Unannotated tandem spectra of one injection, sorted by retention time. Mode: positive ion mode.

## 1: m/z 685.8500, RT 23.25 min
[668.4951,27] [667.5018,30] [666.6299,35]
[656.2527,38] [655.0100,43] [640.1758,28]
[638.5120,31] [627.4318,46] [616.9932,32]
[595.8672,27] [431.2037,26] [430.1944,30]
[429.2025,100] [341.2432,39]

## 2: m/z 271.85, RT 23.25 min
[253.1941,17] [240.0005,9] [239.1930,12]
[227.0297,19] [218.9576,13] [214.0420,29]
[213.1264,11] [211.1839,11] [203.0092,41]
[186.9041,9] [170.0382,18] [169.0148,37]
[165.0499,16] [135.0553,100]

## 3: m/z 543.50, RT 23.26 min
[526.2913,20] [525.3298,46] [524.2449,24]
[516.1626,100] [511.3414,31] [485.3396,23]
[483.2789,37] [474.0937,21] [470.2267,40]
[430.1740,29] [419.1959,30] [396.1056,19]
[375.1621,25] [374.1780,24]

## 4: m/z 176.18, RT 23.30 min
[159.0587,10] [158.0442,100] [157.1548,69]
[131.0627,6] [130.0361,60] [128.9523,80]
[116.0804,52] [114.0678,5] [112.0787,7]
[69.9657,8] [59.9482,51]

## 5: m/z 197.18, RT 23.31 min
[179.9832,11] [179.1217,100] [178.1578,7]
[164.9974,14] [152.0453,34] [151.0307,8]
[122.9429,25] [69.0515,7]

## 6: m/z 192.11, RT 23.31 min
[175.0935,34] [174.0208,96] [173.0419,100]
[130.1660,6] [62.9141,12]

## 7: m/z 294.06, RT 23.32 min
[280.3259,78] [277.2242,34] [276.1766,33]
[275.2947,56] [263.2239,33] [262.1712,100]
[261.2818,33] [242.1393,44] [237.2787,59]
[235.0741,80] [220.0537,64] [219.0794,31]
[180.8474,74] [169.1700,85]

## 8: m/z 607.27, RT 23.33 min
[589.4854,51] [588.3811,35] [575.4247,26]
[574.3835,26] [563.3713,22] [561.3238,26]
[560.1173,24] [551.4419,100] [538.1467,68]
[532.0801,25] [495.1687,65] [493.9987,58]
[329.2867,36] [301.2847,28]

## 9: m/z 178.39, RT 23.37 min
[165.0188,12] [162.1268,22] [161.0651,39]
[159.8385,21] [153.1466,17] [152.0887,48]
[151.0832,39] [150.0159,10] [137.0466,40]
[134.1485,13] [133.0694,26] [122.1290,13]
[112.0374,100] [81.8833,14]

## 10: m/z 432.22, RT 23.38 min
[405.3055,19] [404.2124,18] [403.1767,100]
[402.2372,10] [375.3665,4] [359.1262,8]
[327.1313,10] [306.2681,5]

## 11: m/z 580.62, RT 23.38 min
[562.3940,6] [561.2902,10] [553.3950,8]
[547.4550,12] [535.3906,7] [534.2863,42]
[533.5804,6] [521.3022,5] [455.2053,18]
[451.1070,10] [342.2579,50] [330.0609,31]
[261.0515,100] [217.0448,10]

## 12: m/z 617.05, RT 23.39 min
[599.4247,23] [598.5894,13] [597.7843,6]
[585.5460,5] [584.5318,5] [570.5668,4]
[559.4963,11] [558.3109,42] [557.2434,100]
[553.6806,4] [548.1141,6] [544.3362,5]
[311.3182,5]

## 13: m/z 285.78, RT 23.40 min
[267.2954,29] [258.2345,56] [254.0240,45]
[253.1712,46] [246.2912,37] [243.3058,37]
[242.2626,24] [240.2953,83] [239.3036,100]
[230.2348,28] [228.0686,30] [214.2709,27]
[186.1610,39] [174.0761,25]

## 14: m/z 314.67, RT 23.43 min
[297.2483,65] [286.1880,78] [282.1221,39]
[271.1589,48] [269.9930,47] [268.1679,40]
[246.3020,100] [230.0116,60] [216.8827,44]
[201.9610,47] [187.0852,56] [163.8772,39]
[140.0314,49] [124.9942,57]

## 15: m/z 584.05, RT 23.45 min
[566.2825,60] [565.2529,54] [539.3367,28]
[537.0989,34] [526.3588,32] [525.3657,93]
[523.4659,39] [516.0450,53] [514.9227,100]
[499.0468,48] [497.9301,42] [447.1189,27]
[437.0504,33] [345.2610,62]

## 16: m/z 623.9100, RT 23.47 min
[605.4515,51] [591.2014,49] [578.1217,29]
[576.8691,44] [565.3520,36] [556.1094,28]
[555.0020,100] [538.0538,39] [511.0662,37]
[499.3286,37] [486.9597,28] [386.3199,34]
[374.2907,36] [261.1406,57]

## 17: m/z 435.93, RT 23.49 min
[418.2751,46] [417.3511,99] [407.2008,45]
[403.3543,57] [390.2546,37] [378.2752,35]
[377.3133,99] [376.1392,55] [375.3687,49]
[368.0446,34] [367.0433,100] [361.0923,34]
[323.0577,48] [294.1344,80]

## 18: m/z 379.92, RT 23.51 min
[362.1379,14] [361.2986,100] [347.2331,42]
[337.2575,12] [334.1749,16] [333.2993,19]
[323.2297,15] [321.2448,56] [320.2542,14]
[311.0898,21] [242.9010,19] [232.0737,23]
[205.1766,15] [197.0002,35]

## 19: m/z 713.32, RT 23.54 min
[695.5092,14] [679.4773,6] [668.9053,6]
[667.4763,8] [655.4326,23] [654.3038,17]
[653.4194,36] [652.7195,20] [644.9014,12]
[643.9724,13] [575.9875,9] [529.4045,6]
[430.1734,100] [405.2198,6]

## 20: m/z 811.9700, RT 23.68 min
[769.4197,7] [753.4421,45] [752.4526,40]
[751.4019,100] [629.4358,6] [628.6012,6]
[627.4714,14]

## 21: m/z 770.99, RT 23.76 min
[712.3748,17] [711.4594,100] [710.7422,20]
[587.3762,5]

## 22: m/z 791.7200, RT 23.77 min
[772.6360,5] [749.4222,28] [748.4406,43]
[747.4331,73] [733.4988,96] [732.6528,61]
[731.4540,100] [668.4872,9] [667.4670,31]
[666.2939,17] [651.5391,7] [650.5507,22]
[649.4753,34] [609.6333,7]

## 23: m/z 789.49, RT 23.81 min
[747.5398,19] [746.3907,5] [745.4161,100]
[731.5532,12] [730.5518,11] [729.4817,44]
[665.4276,13] [649.4771,8] [648.3779,4]
[647.4916,45] [605.3119,7]

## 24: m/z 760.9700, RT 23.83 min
[718.4125,25] [717.4619,27] [702.4606,43]
[701.4333,100] [700.4640,85] [699.7951,20]
[638.7335,10] [637.4014,81] [636.5820,27]
[635.3926,39] [624.4457,7] [620.3323,18]
[619.4706,19] [517.1686,8]

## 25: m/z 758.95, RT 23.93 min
[699.4282,22] [698.4528,100] [697.5800,13]
[574.5520,11]

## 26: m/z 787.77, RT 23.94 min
[745.4169,70] [744.3726,39] [743.3639,73]
[729.5221,29] [728.4901,48] [727.3228,100]
[663.4907,5] [647.5555,35] [646.5470,14]
[645.5500,29] [603.4647,6] [506.3734,4]

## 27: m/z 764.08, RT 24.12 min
[721.3896,37] [720.4823,100] [719.5382,60]
[705.4319,20] [704.3677,15] [640.5602,23]
[639.3349,41] [637.2817,6] [623.3505,19]
[622.6050,51] [621.5368,23] [481.4257,10]
[424.3233,5] [402.4336,7]

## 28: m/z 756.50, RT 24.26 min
[697.4711,100] [696.7451,30] [695.9649,7]
[573.5214,22] [572.5223,5] [551.6191,5]

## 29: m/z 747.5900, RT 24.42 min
[715.4111,5] [705.4997,24] [704.4649,51]
[703.4663,60] [689.3767,49] [688.3895,55]
[687.3080,100] [686.3044,10] [623.4766,47]
[622.5580,44] [621.7593,6] [606.8113,6]
[605.4258,7] [386.3404,7]

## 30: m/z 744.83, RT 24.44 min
[686.3892,11] [685.4420,100] [684.4889,89]
[683.5850,8] [621.4283,34] [560.4916,5]

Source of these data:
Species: Mus musculus
MS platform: LTQ FT
Preparation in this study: Tissue sections analysed by nanospray desorption electrospray ionization (nanoDESI) on LTQ FT with data-dependent acquisition; various spray solvents (methanol, acetonitrile, acetone, ethyl acetate) and m/z ranges.
Study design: Mouse embryo tissue sections at embryonic day 12.5 or 15.5 were analysed by nanoDESI mass spectrometry with data-dependent MS/MS. Different embryonic regions (spinal cord, motor pool, limb, abdomen, trunk) and solvents were sampled, covering phospholipids and small metabolites.
Material: trunk tissue section
Dataset: mouse embryo tissue section nanoDESI data dependent collection
MassIVE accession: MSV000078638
